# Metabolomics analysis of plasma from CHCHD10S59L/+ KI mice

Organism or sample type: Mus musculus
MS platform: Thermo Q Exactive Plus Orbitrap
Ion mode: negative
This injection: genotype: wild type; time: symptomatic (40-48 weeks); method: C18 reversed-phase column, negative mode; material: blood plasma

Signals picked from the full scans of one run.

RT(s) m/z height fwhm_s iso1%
88 411.033 2.5e5 6 -
88 505.093 2.3e5 5 -
88 291.213 3.0e5 5 -
88 118.932 1.7e5 7 -
88 348.999 6.3e5 15 -
88 231.062 2.3e5 13 -
88 184.954 8.3e5 8 -
88 329.040 7.1e5 12 -
88 118.926 4.3e5 6 -
88 538.084 2.2e5 5 -
89 215.032 1.7e5 10 -
89 443.921 5.9e5 14 -
89 351.057 5.6e5 9 -
89 175.072 5.5e5 30 -
89 216.070 3.9e5 13 -
89 289.938 3.0e5 7 -
89 445.982 1.8e5 4 -
89 647.086 7.2e5 7 -
89 71.012 5.5e5 9 -
89 458.110 4.5e5 5 25
89 329.031 3.7e5 13 -
89 157.061 3.4e5 23 -
90 348.007 2.1e5 9 -
90 351.998 9.1e5 21 -
90 649.085 4.9e5 7 30
90 255.060 2.5e5 11 -
90 279.909 2.2e5 5 -
90 699.003 1.8e5 8 -
90 648.088 3.4e5 5 -
90 162.893 2.0e5 9 -
90 87.044 1.8e5 4 -
90 215.010 1.6e5 3 -
91 157.900 1.1e6 8 -
91 78.971 2.3e5 17 -
91 75.007 1.0e6 19 -
91 630.993 2.7e5 10 -
91 379.972 1.8e5 9 -
91 587.083 1.7e5 5 -
91 315.885 1.7e5 3 -
91 158.900 1.7e5 4 -
